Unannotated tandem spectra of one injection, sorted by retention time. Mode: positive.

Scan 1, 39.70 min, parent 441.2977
95.0310 [4]
99.0620 [100]
158.9750 [10]
181.0840 [6]
265.1740 [3]
352.1780 [36]
381.4250 [11]

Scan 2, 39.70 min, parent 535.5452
66.9680 [34]
69.1010 [46]
71.0801 [96]
81.1110 [75]
83.0040 [49]
84.9840 [38]
95.0321 [100]
97.0880 [48]
111.1250 [78]
121.0280 [53]
123.1261 [30]
139.1420 [34]
148.9271 [25]
153.0410 [29]
163.1651 [30]
167.0210 [56]
181.0781 [30]
218.9030 [25]
223.2531 [28]
227.0111 [44]
237.2550 [60]
409.7390 [41]

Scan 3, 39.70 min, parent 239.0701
44.9480 [47]
56.9951 [26]
58.9330 [8]
68.9721 [8]
73.0341 [38]
81.0340 [9]
83.0551 [10]
85.0710 [10]
89.0721 [31]
91.0620 [43]
95.0111 [12]
97.1091 [10]
104.9910 [18]
109.1070 [18]
111.1020 [8]
123.0191 [21]
133.0290 [15]
166.9220 [9]
183.0331 [7]
197.1121 [7]
203.2171 [7]
221.0710 [100]

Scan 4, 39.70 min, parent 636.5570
264.2050 [29]
337.0941 [41]
337.4101 [26]
339.2390 [69]
356.6780 [24]
369.3640 [61]
384.7211 [27]
428.7320 [100]
442.8661 [41]
443.7251 [21]
444.1040 [32]
454.8380 [22]
470.7720 [60]
484.8130 [39]
485.7910 [32]
498.7290 [38]
512.7750 [52]
527.8880 [33]
539.2000 [24]
554.8180 [23]
601.5620 [41]
621.1490 [24]

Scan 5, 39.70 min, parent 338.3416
56.9680 [100]
68.9820 [42]
71.0450 [31]
82.0680 [25]
88.0790 [38]
100.0800 [53]
102.0240 [28]
109.0131 [31]
111.1110 [45]
114.1001 [28]
135.0681 [27]
164.0241 [25]
182.0441 [42]
209.1221 [32]
210.2150 [86]
213.0400 [27]
227.0660 [48]
277.0681 [26]
283.2410 [28]
284.1331 [25]
305.2610 [35]
322.0650 [57]

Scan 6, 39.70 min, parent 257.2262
55.0351 [24]
56.9710 [100]
69.0700 [35]
70.9360 [45]
81.0410 [18]
82.9671 [21]
85.0560 [19]
88.9600 [19]
95.0640 [26]
103.0630 [16]
107.9591 [29]
109.1500 [19]
111.0320 [19]
130.9680 [19]
142.1850 [22]
144.9670 [18]
159.0180 [36]
173.1250 [25]
183.1400 [35]
201.0820 [31]
211.1071 [18]
215.1620 [22]

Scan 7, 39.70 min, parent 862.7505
81.0550 [8]
83.0300 [6]
111.0691 [12]
147.0260 [8]
165.1440 [8]
183.9840 [13]
239.2670 [7]
264.1470 [9]
313.3060 [43]
314.7671 [5]
520.4370 [6]
522.0450 [11]
551.0850 [6]
551.4410 [100]
551.8751 [23]
579.4531 [5]
589.4781 [13]
594.5120 [9]
621.5400 [9]
635.6481 [6]
745.6221 [6]
777.9270 [9]

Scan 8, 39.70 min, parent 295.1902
56.9681 [7]
72.9760 [27]
73.8991 [7]
87.0450 [8]
91.0021 [25]
92.0550 [9]
225.0690 [46]
226.1060 [100]
227.0520 [7]
228.0940 [12]
250.1941 [4]
278.1121 [6]

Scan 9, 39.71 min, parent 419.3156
56.9810 [87]
69.0150 [22]
71.0380 [79]
72.0290 [16]
81.0390 [29]
83.0110 [20]
85.0700 [73]
94.9861 [17]
96.0960 [15]
109.0951 [14]
111.1011 [19]
133.0820 [12]
142.9851 [23]
145.0680 [12]
149.0001 [52]
149.9441 [43]
150.9431 [43]
171.0520 [100]
172.0770 [75]
225.2030 [11]
360.1710 [14]
403.2770 [30]

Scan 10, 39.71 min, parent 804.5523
86.0210 [8]
146.9870 [20]
184.0300 [21]
313.2921 [7]
314.3891 [4]
495.2770 [5]
496.2610 [5]
552.2300 [7]
600.3770 [4]
608.4450 [5]
621.5890 [6]
622.5361 [100]
623.2240 [4]
650.5400 [4]
664.3860 [5]
745.5590 [4]
746.4741 [29]

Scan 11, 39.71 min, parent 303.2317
57.0220 [48]
70.9670 [42]
80.9450 [33]
93.0660 [26]
95.0370 [50]
99.0190 [91]
106.9960 [32]
119.0180 [22]
121.0540 [64]
122.9771 [32]
135.0960 [38]
147.0000 [21]
149.0930 [37]
163.1310 [40]
177.2141 [19]
205.1660 [31]
219.1131 [37]
229.2341 [24]
247.0331 [27]
257.0840 [40]
275.2540 [25]
285.1520 [100]

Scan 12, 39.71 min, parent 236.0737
56.0011 [11]
56.9550 [39]
57.8981 [15]
58.9471 [4]
77.0030 [9]
86.9020 [4]
95.0640 [49]
102.1141 [9]
104.1340 [23]
105.0900 [9]
107.0120 [4]
109.0890 [3]
121.1080 [4]
133.0270 [6]
140.9660 [50]
158.8800 [4]
162.1180 [4]
179.0930 [14]
180.0840 [40]
199.9820 [4]
218.1281 [6]
219.0311 [100]

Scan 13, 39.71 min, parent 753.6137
86.0250 [6]
184.0770 [100]
185.0181 [28]
185.9971 [10]
570.6970 [5]

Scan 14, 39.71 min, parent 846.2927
81.0750 [17]
91.0210 [11]
121.0620 [15]
149.0020 [29]
166.9951 [17]
184.1321 [17]
221.1180 [18]
225.0961 [100]
239.0690 [90]
286.2660 [21]
295.0601 [57]
299.0070 [57]
313.2510 [12]
369.0131 [42]
442.8061 [15]
524.5831 [10]
549.6321 [47]
550.5810 [11]
573.4560 [24]
575.5840 [18]
676.8290 [16]
846.2950 [13]

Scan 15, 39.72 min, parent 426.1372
59.0820 [8]
71.0150 [10]
81.0270 [9]
84.0480 [7]
85.0731 [9]
101.0460 [34]
227.2390 [7]
228.9371 [100]
271.0090 [84]
288.9570 [13]
348.8720 [14]
349.2230 [10]
354.4160 [8]
354.9460 [7]
356.0110 [74]
357.4261 [14]
357.8450 [9]
369.6990 [24]
370.3161 [8]
374.0220 [9]
383.9380 [33]
409.2490 [12]

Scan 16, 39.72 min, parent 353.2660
56.9850 [76]
66.9031 [20]
71.0880 [41]
81.0581 [24]
83.0111 [28]
85.0260 [21]
93.0420 [32]
95.0570 [29]
97.1330 [37]
99.0221 [100]
100.0180 [36]
109.0910 [27]
111.0150 [27]
123.1070 [31]
176.9690 [24]
182.9710 [27]
265.0260 [32]
293.2001 [51]
309.3651 [27]
317.3510 [32]
325.1131 [25]
335.2570 [32]

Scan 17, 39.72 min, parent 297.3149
54.9540 [30]
56.9831 [39]
68.9720 [20]
71.0521 [13]
73.0651 [21]
81.0270 [23]
83.0280 [15]
85.0260 [10]
91.0240 [33]
93.0001 [9]
95.1070 [13]
96.9751 [15]
111.0430 [10]
121.0540 [10]
199.0151 [10]
225.1051 [31]
226.0770 [11]
227.0341 [100]
228.8940 [10]
237.1301 [8]
280.9361 [11]
283.0331 [15]

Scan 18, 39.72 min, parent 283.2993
54.9221 [11]
88.0920 [38]
142.0831 [100]

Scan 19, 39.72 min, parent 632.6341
252.2110 [13]
264.3190 [100]
282.0690 [7]
354.6920 [18]
368.2990 [4]
382.6710 [15]
383.1801 [4]
396.6571 [4]
398.4710 [8]
424.7160 [12]
425.1411 [7]
438.7700 [4]
439.9180 [9]
441.2041 [3]
453.9430 [3]
466.8380 [24]
481.8600 [4]
508.8670 [20]
509.1920 [6]
523.8511 [16]
550.9171 [20]
614.6281 [10]

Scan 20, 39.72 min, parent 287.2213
54.9520 [35]
56.9650 [39]
68.9330 [89]
80.9731 [40]
85.0630 [27]
99.0200 [100]
107.0890 [26]
108.9631 [36]
111.0021 [78]
117.1170 [28]
121.1330 [26]
122.9740 [47]
125.0000 [36]
142.9930 [25]
161.8031 [31]
173.0831 [29]
175.1100 [24]
203.0470 [25]
213.1501 [30]
227.0821 [33]
245.0560 [24]
269.0620 [48]

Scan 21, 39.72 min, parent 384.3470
57.0100 [10]
58.9500 [14]
68.9900 [5]
70.9870 [4]
73.9800 [4]
81.0130 [7]
83.0740 [6]
111.1220 [5]
123.1070 [10]
137.1040 [3]
156.0830 [4]
167.1281 [5]
198.1661 [4]
202.1731 [9]
214.1320 [4]
321.3240 [7]
328.1151 [18]
338.3591 [11]
356.7690 [100]
366.2160 [4]

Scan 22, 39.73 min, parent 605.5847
68.9340 [9]
80.9751 [33]
83.0850 [10]
95.0930 [13]
97.0441 [9]
108.9960 [14]
111.1351 [12]
117.0520 [9]
123.0301 [9]
264.1820 [9]
266.1371 [15]
299.1750 [62]
346.2960 [42]
347.0750 [82]
347.9651 [11]
432.3930 [10]
504.5620 [9]
563.0201 [9]
571.5690 [100]
571.9660 [9]
588.6260 [16]
588.9930 [9]

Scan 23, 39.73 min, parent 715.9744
356.6980 [38]
384.7661 [80]
398.7310 [10]
399.8170 [23]
401.0110 [15]
425.7230 [10]
426.7711 [76]
441.7411 [34]
468.9090 [63]
472.8810 [10]
483.8530 [40]
510.9020 [100]
514.8800 [50]
515.7930 [14]
521.9841 [13]
542.7510 [16]
543.0640 [20]
563.9010 [10]
564.8431 [24]
578.9500 [60]
591.9641 [19]
606.0140 [48]

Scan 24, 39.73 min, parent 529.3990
85.0761 [3]
86.1070 [4]
104.1330 [71]
184.0101 [100]
511.3701 [24]
529.3981 [72]

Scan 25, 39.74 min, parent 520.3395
73.0250 [4]
84.9230 [3]
86.1231 [7]
102.1090 [44]
104.1301 [62]
135.1170 [3]
158.9730 [5]
184.1171 [100]
184.9100 [6]
264.3260 [7]
298.9850 [3]
300.0421 [7]
337.4081 [7]
383.1850 [5]
502.3820 [29]
520.3350 [53]

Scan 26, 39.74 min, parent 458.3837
81.0180 [7]
88.0470 [32]
102.1250 [10]
109.0841 [11]
123.1651 [8]
127.1660 [100]
149.0161 [8]
152.9440 [17]
181.0531 [28]
185.1141 [13]
199.0750 [11]
203.1380 [30]
217.1730 [6]
263.1340 [5]
308.3380 [68]
316.2440 [5]
322.7620 [5]
339.3421 [7]
356.8650 [6]
358.9271 [15]
372.2040 [5]
405.2340 [11]

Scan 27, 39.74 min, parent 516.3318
85.0720 [9]
102.1251 [100]
119.0400 [30]
127.1350 [4]
327.2230 [4]
355.2431 [19]
415.2510 [6]
458.2381 [5]
501.1430 [6]

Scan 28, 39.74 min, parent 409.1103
56.9880 [12]
71.0580 [9]
80.9701 [23]
83.0770 [10]
94.9890 [10]
96.9941 [11]
109.1421 [12]
111.0331 [9]
147.0790 [10]
165.0340 [15]
196.8711 [13]
228.9931 [100]
259.2390 [9]
270.7640 [19]
271.1820 [36]
339.1441 [9]
349.2880 [17]
352.8090 [21]
354.6620 [15]
355.7150 [9]
356.6581 [26]
391.2860 [12]

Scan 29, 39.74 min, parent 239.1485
56.9930 [41]
58.9801 [27]
68.9760 [19]
81.0650 [26]
82.9700 [19]
92.9770 [16]
95.1011 [34]
105.0730 [23]
109.0840 [21]
111.0820 [26]
121.0841 [24]
123.1220 [16]
137.0860 [21]
140.9240 [16]
149.0950 [16]
161.1550 [27]
163.0590 [16]
195.1180 [19]
201.1420 [19]
219.0631 [18]
220.0260 [30]
237.1241 [100]

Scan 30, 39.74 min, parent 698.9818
73.0131 [13]
149.0310 [26]
167.0121 [32]
168.0710 [12]
221.0210 [70]
222.0970 [22]
225.0950 [45]
225.9471 [20]
239.0930 [100]
240.0680 [25]
295.1130 [38]
296.1960 [35]
299.0320 [42]
300.0230 [35]
369.1110 [37]
369.9410 [20]
370.2740 [14]
398.8141 [8]
472.7491 [16]
555.8130 [8]
556.9670 [27]
635.0600 [28]

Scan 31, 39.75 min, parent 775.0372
183.9450 [51]
356.0351 [19]
382.8510 [23]
383.7430 [100]
425.7520 [97]
440.9190 [36]
441.8391 [15]
467.8911 [97]
482.8990 [33]
483.7930 [18]
509.8940 [94]
510.4601 [19]
513.8120 [69]
514.8770 [21]
525.9510 [30]
541.9020 [58]
542.2550 [17]
551.9791 [24]
578.0231 [66]
591.0150 [45]
604.9600 [54]
715.0541 [59]

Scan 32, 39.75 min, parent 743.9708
184.0951 [17]
354.9710 [8]
356.7131 [7]
384.7890 [19]
399.7411 [9]
426.8710 [8]
427.9590 [15]
454.5110 [22]
454.9270 [37]
469.7720 [31]
483.8510 [8]
496.9120 [48]
510.7171 [8]
511.8880 [73]
525.8840 [19]
536.6770 [7]
538.9960 [100]
578.5070 [7]
579.0121 [8]
620.9470 [67]
702.0030 [11]
743.9720 [47]

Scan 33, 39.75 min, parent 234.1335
54.9291 [14]
70.8900 [10]
81.0440 [5]
83.0750 [10]
93.0330 [6]
99.1280 [5]
100.9400 [16]
111.0460 [51]
121.0820 [5]
122.0611 [7]
128.9700 [8]
139.0080 [5]
146.8610 [8]
154.9841 [62]
163.1940 [5]
173.0800 [100]
177.9370 [7]
179.1670 [4]
192.1660 [5]
199.1210 [23]
206.1331 [13]
217.0110 [100]

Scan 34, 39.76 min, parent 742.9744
184.1330 [40]
355.9930 [9]
383.7440 [5]
398.8580 [9]
411.8210 [41]
425.7021 [16]
426.9400 [12]
453.7950 [25]
468.7350 [34]
483.5670 [6]
483.9580 [12]
495.7350 [14]
496.0811 [19]
509.8700 [8]
510.8600 [44]
524.7580 [12]
537.1871 [6]
537.9350 [100]
570.4940 [6]
577.9170 [12]
619.9091 [65]
701.0020 [6]

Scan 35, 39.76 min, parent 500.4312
58.9101 [6]
74.0761 [100]
102.1280 [3]
185.0880 [4]
203.1030 [14]
384.4330 [3]
444.4070 [8]

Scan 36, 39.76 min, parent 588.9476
356.9020 [27]
357.7090 [100]
358.6880 [7]
371.9870 [9]
372.9951 [30]
398.6640 [12]
399.1440 [13]
399.7620 [34]
414.8051 [20]
440.7720 [11]
441.8200 [46]
456.4890 [13]
456.8790 [15]
483.6511 [11]
484.1270 [15]
499.1021 [10]
505.4841 [6]
519.5920 [7]
519.9330 [7]
525.8561 [7]
545.9850 [7]
547.8080 [17]

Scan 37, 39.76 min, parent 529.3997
68.9810 [3]
74.0190 [5]
82.9910 [4]
102.0960 [23]
103.0650 [3]
104.0680 [83]
105.0711 [26]
147.0730 [4]
173.1101 [4]
181.0731 [6]
184.0780 [100]
185.1420 [33]
267.1441 [4]
313.8650 [3]
369.2680 [27]
444.3320 [3]
453.3430 [4]
471.2500 [4]
486.4420 [4]
495.4520 [7]
512.4650 [37]
513.6150 [7]

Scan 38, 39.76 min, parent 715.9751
357.7770 [47]
384.8430 [51]
385.9780 [46]
400.7260 [49]
426.6760 [37]
427.7810 [88]
441.9571 [30]
442.7040 [29]
468.8570 [23]
469.8890 [80]
473.4470 [22]
484.7851 [47]
511.8920 [100]
515.7760 [64]
522.9080 [41]
543.9400 [54]
550.9850 [28]
564.9481 [32]
565.8911 [31]
579.9141 [75]
592.7650 [27]
607.0360 [90]

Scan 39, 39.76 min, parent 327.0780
56.9700 [10]
69.0421 [5]
71.0220 [3]
73.0301 [6]
85.0960 [5]
94.9180 [5]
99.0120 [23]
110.9770 [3]
137.1160 [4]
153.0241 [4]
153.9250 [12]
185.0670 [8]
221.1100 [72]
225.0470 [36]
226.9790 [7]
229.9360 [4]
232.9190 [6]
234.0200 [11]
239.0860 [100]
252.0910 [9]
268.2310 [6]
310.0750 [3]

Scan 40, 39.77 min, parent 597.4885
67.0210 [53]
69.0341 [31]
79.0491 [34]
80.9940 [100]
83.0530 [21]
91.0790 [22]
95.0061 [89]
97.0000 [19]
107.1031 [49]
109.0611 [42]
119.1051 [18]
121.1500 [69]
123.0770 [32]
133.0620 [21]
135.1431 [30]
137.0520 [18]
147.0891 [24]
149.0661 [22]
163.1580 [36]
261.2760 [19]
263.2701 [24]
337.3670 [81]

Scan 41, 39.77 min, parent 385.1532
73.0080 [14]
74.0350 [11]
91.0650 [19]
149.0030 [26]
150.9380 [11]
167.0110 [28]
221.0421 [27]
223.0010 [27]
225.0741 [65]
226.0920 [35]
226.9980 [100]
229.0610 [14]
239.1770 [16]
240.0820 [17]
241.0710 [28]
282.9920 [10]
297.2280 [26]
299.0780 [12]
300.8651 [19]
301.1680 [17]
331.0610 [16]
358.7250 [44]

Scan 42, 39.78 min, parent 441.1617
57.0100 [6]
80.9900 [4]
83.0350 [6]
95.0600 [7]
97.1030 [3]
99.0090 [100]
123.1600 [7]
153.1601 [3]
158.9960 [13]
181.1791 [4]
199.1530 [4]
265.2510 [5]
352.0790 [44]
354.9780 [4]
356.7150 [20]
357.1850 [7]
370.3570 [4]
370.7701 [8]
381.2650 [11]
385.1660 [4]
398.6680 [10]

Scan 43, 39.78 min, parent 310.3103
56.9301 [56]
59.0061 [82]
60.0431 [19]
69.0590 [33]
71.0930 [15]
83.0720 [27]
85.0331 [13]
85.9431 [13]
95.0570 [16]
97.1121 [27]
100.0181 [13]
100.9451 [100]
107.1080 [12]
122.9961 [22]
134.9681 [12]
149.1020 [17]
162.9870 [14]
191.0880 [13]
250.1361 [16]
265.2350 [23]
275.2390 [12]
292.2230 [12]

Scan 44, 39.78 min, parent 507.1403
104.0940 [15]
123.0700 [100]
124.0000 [41]
184.0010 [9]
252.2720 [6]
307.8181 [6]
351.8851 [6]
353.6690 [37]
363.8100 [6]
369.0891 [7]
381.7600 [90]
383.9691 [6]
395.7791 [9]
396.1790 [6]
412.2440 [23]
423.8620 [35]
429.3521 [6]
431.1190 [6]
465.8721 [21]
479.8151 [12]
490.0350 [7]
490.4400 [7]

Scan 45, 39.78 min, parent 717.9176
184.0141 [35]
358.7881 [21]
386.8160 [79]
400.7380 [22]
426.7271 [25]
427.7270 [45]
428.8481 [100]
443.7260 [39]
470.7010 [82]
484.8881 [19]
485.8490 [22]
511.8640 [20]
512.9260 [98]
516.7451 [46]
523.9550 [37]
538.8271 [19]
544.8121 [19]
551.9041 [20]
580.9631 [85]
593.8350 [26]
607.6130 [21]
608.0750 [71]

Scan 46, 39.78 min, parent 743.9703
183.9740 [59]
286.2760 [100]
401.4720 [6]
413.7971 [10]
414.9150 [11]
429.4390 [8]
429.8390 [13]
455.0571 [6]
455.5070 [6]
455.9290 [5]
457.1050 [5]
472.1170 [10]
498.9160 [38]
513.8200 [36]
514.1680 [5]
539.7490 [6]
540.9191 [30]
581.0980 [6]
622.6990 [19]
623.0540 [18]
651.3430 [5]
703.9200 [7]

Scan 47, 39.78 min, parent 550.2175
221.0370 [6]
222.0140 [6]
223.0210 [7]
224.1840 [4]
224.9931 [5]
226.0780 [5]
227.0400 [5]
228.0950 [4]
239.1050 [7]
240.1000 [9]
240.8340 [5]
242.1720 [4]
299.0011 [3]
301.0351 [5]
356.7531 [38]
372.1820 [6]
383.8250 [3]
384.1900 [4]
384.7760 [100]
426.8430 [66]
468.8571 [43]
510.9320 [18]

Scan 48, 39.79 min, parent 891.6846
80.9020 [16]
101.9760 [28]
146.8800 [21]
268.8540 [14]
314.2711 [40]
508.4820 [17]
576.3760 [15]
594.5880 [16]
601.3080 [16]
601.7470 [25]
607.5330 [19]
618.3150 [16]
623.5580 [98]
650.8690 [14]
699.8230 [14]
746.5441 [16]
747.4661 [31]
747.8310 [16]
750.6010 [26]
806.5181 [100]
820.7001 [16]
833.5040 [22]

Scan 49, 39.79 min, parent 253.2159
54.9730 [15]
57.0290 [56]
58.9491 [14]
66.9570 [15]
69.0071 [31]
71.0421 [22]
81.0641 [40]
82.9940 [18]
85.0570 [13]
95.1080 [42]
97.0370 [17]
99.0220 [74]
107.1380 [14]
109.0080 [26]
113.0950 [16]
123.0850 [25]
137.0540 [13]
141.0681 [44]
179.1691 [23]
197.2070 [100]
211.1251 [18]
235.2390 [14]

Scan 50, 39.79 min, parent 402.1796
72.9410 [13]
91.0520 [18]
99.0920 [100]
100.0470 [44]
149.0851 [28]
150.0390 [14]
166.9421 [29]
171.1260 [21]
185.0820 [14]
221.0331 [42]
222.1150 [43]
225.0181 [96]
226.0870 [96]
227.0131 [14]
227.9251 [13]
239.0690 [58]
240.0430 [71]
294.9530 [24]
296.0830 [82]
299.1230 [20]
300.0981 [39]
314.2630 [20]

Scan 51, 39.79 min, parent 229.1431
54.9360 [10]
57.0110 [4]
69.0630 [23]
82.9871 [5]
88.0600 [10]
95.0041 [7]
97.0570 [4]
100.0431 [100]
105.0601 [6]
108.0230 [10]
109.1101 [4]
114.0011 [15]
151.0370 [7]
158.9870 [3]
211.1330 [4]

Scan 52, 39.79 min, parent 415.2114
73.0061 [6]
73.9930 [5]
90.9660 [8]
111.0151 [4]
119.1001 [100]
120.0751 [58]
123.1210 [4]
129.0550 [5]
216.2301 [3]
345.0360 [9]
345.9500 [21]

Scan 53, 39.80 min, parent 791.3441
71.0081 [6]
86.0580 [4]
95.1141 [4]
123.0530 [4]
184.0461 [100]
264.2520 [6]
315.3350 [59]
493.3711 [7]
495.4290 [10]
519.1660 [5]
519.5161 [5]
521.4120 [8]
521.7440 [3]
523.4691 [6]
547.4601 [9]
549.4560 [4]
575.6110 [7]
577.5781 [7]
706.6430 [4]
733.6290 [4]
775.3280 [12]

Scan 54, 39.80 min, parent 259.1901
54.8970 [43]
57.0100 [65]
68.9881 [26]
83.0391 [41]
95.0170 [30]
101.0640 [45]
105.1150 [37]
109.1141 [24]
110.9861 [34]
121.0880 [20]
123.0770 [100]
129.0500 [30]
147.1541 [30]
149.0880 [22]
161.0950 [28]
163.1650 [28]
175.0540 [53]
189.0261 [18]
199.1740 [28]
202.9920 [29]
216.9600 [49]
241.2330 [26]

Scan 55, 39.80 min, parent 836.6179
86.1020 [6]
184.1241 [100]
185.1261 [13]
535.3571 [3]
557.5290 [7]
595.4551 [4]
654.6870 [27]
778.6510 [20]

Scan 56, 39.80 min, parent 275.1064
57.0580 [11]
83.0761 [8]
84.9710 [7]
105.0110 [100]
107.1250 [11]
109.0210 [16]
111.0010 [9]
121.1120 [11]
123.0790 [33]
133.0091 [13]
135.0861 [17]
137.0830 [8]
145.0140 [7]
147.1050 [11]
149.0000 [18]
159.0640 [7]
163.0801 [9]
164.8780 [8]
165.2010 [8]
191.0910 [8]
197.0661 [35]
257.1941 [20]

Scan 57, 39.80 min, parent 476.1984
101.9580 [18]
142.1110 [100]
149.0220 [19]
151.0220 [14]
201.9210 [17]
222.0201 [15]
223.2290 [34]
224.1450 [16]
224.9500 [20]
226.9770 [24]
227.8741 [21]
239.0551 [20]
240.9380 [32]
242.0311 [21]
284.7580 [15]
297.1690 [18]
297.9250 [18]
298.2521 [16]
300.9641 [17]
302.1240 [39]
371.1440 [28]
372.0970 [46]

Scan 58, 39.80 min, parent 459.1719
73.0240 [29]
74.0330 [12]
91.0990 [26]
119.1570 [16]
148.9191 [68]
149.9450 [28]
159.0640 [70]
167.0760 [62]
168.0190 [31]
221.0710 [49]
222.0220 [50]
224.9880 [83]
225.9960 [100]
227.1360 [20]
239.0460 [77]
239.9411 [76]
294.9271 [15]
296.0231 [17]
299.0670 [48]
300.1150 [64]
370.0080 [14]
383.3080 [54]

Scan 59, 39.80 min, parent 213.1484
54.9180 [45]
56.9391 [62]
69.0461 [98]
71.0810 [23]
81.0100 [17]
83.0270 [24]
95.0761 [32]
96.9810 [40]
99.0480 [100]
109.0690 [29]
111.0450 [43]
121.0541 [24]
125.0220 [23]
125.9400 [31]
126.9471 [20]
129.1391 [16]
131.0560 [23]
141.0710 [41]
153.0460 [19]
157.0151 [33]
171.0170 [26]
195.2110 [18]

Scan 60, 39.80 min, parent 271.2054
55.0210 [47]
56.9770 [45]
69.0000 [21]
70.9640 [22]
81.0800 [32]
83.0191 [48]
88.0841 [87]
95.0880 [48]
97.0410 [24]
109.1330 [31]
111.0220 [21]
123.1580 [22]
130.0510 [31]
142.0780 [100]
145.0790 [26]
155.1101 [25]
159.0720 [30]
168.9140 [24]
171.0021 [20]
185.1970 [19]
187.0400 [18]
229.0350 [93]

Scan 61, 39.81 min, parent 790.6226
86.1161 [4]
184.0260 [100]
185.0081 [17]
186.0690 [13]
731.5551 [6]

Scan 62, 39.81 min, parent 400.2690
57.0091 [49]
57.9540 [14]
71.0590 [17]
83.0400 [17]
101.0981 [27]
111.0690 [26]
129.0830 [22]
143.0690 [14]
146.9930 [19]
149.0730 [16]
151.1410 [19]
165.1111 [26]
199.0750 [34]
213.2070 [16]
221.0810 [27]
238.9800 [46]
249.1180 [95]
267.3011 [98]
277.1930 [100]
295.2220 [38]
300.0800 [15]
382.2180 [13]

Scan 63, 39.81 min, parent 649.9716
357.1861 [21]
381.3330 [11]
381.7850 [15]
383.7380 [8]
385.7190 [14]
397.7350 [10]
423.9500 [12]
441.4091 [22]
441.8050 [9]
456.3770 [8]
465.9050 [30]
480.8590 [11]
498.7950 [20]
507.8860 [61]
508.9020 [10]
522.7490 [15]
523.0781 [20]
550.0150 [100]
582.0150 [25]
596.6540 [23]
622.1090 [9]
631.8110 [18]

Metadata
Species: Homo sapiens
Mass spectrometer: Orbitrap Eclipse
Preparation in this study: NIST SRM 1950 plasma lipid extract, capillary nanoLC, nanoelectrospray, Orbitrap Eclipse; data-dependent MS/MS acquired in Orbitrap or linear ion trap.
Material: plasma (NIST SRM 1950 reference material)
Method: MS/MS in quadrupole linear ion trap
Study: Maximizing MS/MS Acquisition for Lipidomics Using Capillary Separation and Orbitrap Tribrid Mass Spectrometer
